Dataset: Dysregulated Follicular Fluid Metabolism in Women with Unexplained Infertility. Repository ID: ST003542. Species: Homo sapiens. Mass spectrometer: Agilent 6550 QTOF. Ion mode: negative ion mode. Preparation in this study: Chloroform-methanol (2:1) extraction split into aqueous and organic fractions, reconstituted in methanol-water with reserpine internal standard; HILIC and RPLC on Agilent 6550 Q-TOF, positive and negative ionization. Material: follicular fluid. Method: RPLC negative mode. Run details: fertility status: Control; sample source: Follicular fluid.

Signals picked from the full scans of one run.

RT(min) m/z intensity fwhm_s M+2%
9.37 549.3678 1.7e3 53 -
9.37 615.0083 1.7e3 38 -
9.37 362.9895 1.6e3 63 -
9.37 246.9955 1.6e3 34 -
9.37 390.9931 1.5e3 56 -
9.37 528.9965 1.5e3 47 -
9.37 671.0132 1.5e3 32 -
9.37 711.0117 1.5e3 70 -
9.37 412.2151 1.4e3 43 -
9.37 334.9925 1.4e3 35 -
9.37 699.0073 1.4e3 76 -
9.37 276.9861 1.4e3 25 -
9.37 372.9927 1.4e3 57 -
9.37 713.0114 1.4e3 66 -
9.37 433.2889 1.3e3 29 -
9.37 269.2433 1.3e3 20 -
9.37 747.0140 1.1e3 69 -
9.37 745.0171 1.1e3 58 -
9.46 365.2171 2.2e3 18 -
9.46 172.8382 2.0e3 54 -
9.46 441.2708 1.8e3 21 -
9.46 153.8657 1.8e3 64 -
9.46 412.2899 1.8e3 26 -
9.46 381.2273 1.7e3 31 -
9.46 538.9841 1.6e3 91 -
9.46 608.9999 1.6e3 69 -
9.46 282.9776 1.5e3 42 -
9.46 490.9944 1.4e3 21 -
9.46 753.0131 1.4e3 58 -
9.46 611.0012 1.3e3 37 -
9.46 232.9794 1.3e3 44 -
9.46 761.0104 1.2e3 34 -
9.51 380.3098 2.8e3 23 -
9.51 417.2981 2.5e3 31 -
9.51 638.9930 1.6e3 62 -
9.51 723.0117 1.2e3 63 -
9.51 797.0189 1.1e3 34 -
9.61 415.2189 2.3e3 27 -
9.61 426.3018 2.0e3 22 -
9.61 848.5387 1.5e3 22 -
9.61 695.0131 1.3e3 118 -
9.67 987.6678 2.6e3 19 -
9.67 327.2841 2.3e3 40 -
9.67 240.9892 1.9e3 46 -
9.67 501.3200 1.6e3 31 -
9.67 504.9984 1.6e3 75 -
9.67 290.9886 1.6e3 100 -
9.67 356.9911 1.6e3 74 -
9.67 678.2440 1.4e3 23 -
9.75 668.2250 2.5e3 27 -
9.75 423.2428 2.5e3 27 -
9.75 988.6856 2.3e3 19 -
9.75 862.5530 2.2e3 18 -
9.75 307.2586 2.1e3 18 -
9.82 670.2221 2.3e3 30 -
9.82 530.9935 2.1e3 72 -
9.82 430.9892 1.9e3 65 -
9.82 705.0073 1.6e3 128 -
9.82 765.0106 1.5e3 72 -
9.82 426.9924 1.5e3 80 -
9.82 308.9915 1.5e3 75 -
9.90 428.3120 2.5e3 22 -
9.90 676.2399 2.2e3 35 -
9.90 193.8117 2.1e3 70 -
9.90 418.9929 2.0e3 114 -
9.90 609.0051 1.8e3 76 -
9.90 719.0048 1.7e3 84 -
9.90 354.9928 1.7e3 57 -
9.90 232.9842 1.7e3 25 -
9.90 759.0111 1.6e3 89 -
9.90 819.0059 1.5e3 67 -
9.90 793.0078 1.5e3 68 -
9.90 660.8392 1.5e3 25 -
9.90 703.0044 1.5e3 96 -
9.90 689.0042 1.5e3 152 -
9.90 694.9998 1.5e3 27 -
9.90 737.0074 1.5e3 159 -
9.90 628.9970 1.4e3 44 -
9.96 554.3776 2.7e3 20 -
9.96 280.9859 2.4e3 107 -
9.96 417.2331 2.4e3 16 -
9.96 304.9871 2.3e3 59 -
9.96 278.9870 2.3e3 93 -
9.96 380.9881 2.3e3 101 -
9.96 801.0055 2.1e3 49 -
9.96 350.9909 2.1e3 79 -
9.96 462.9954 1.9e3 127 -
9.96 298.9924 1.9e3 135 -
9.96 657.0033 1.9e3 153 -
9.96 390.9890 1.9e3 68 -
9.96 392.9906 1.8e3 94 -
9.96 220.9815 1.8e3 149 -
9.96 366.9908 1.8e3 79 -
9.96 498.9946 1.8e3 114 -
9.96 248.9899 1.8e3 128 -
9.96 452.9945 1.7e3 47 -
9.96 545.0005 1.7e3 71 -
9.96 484.9897 1.7e3 94 -
9.96 404.9917 1.7e3 133 -
9.96 681.0035 1.7e3 60 -
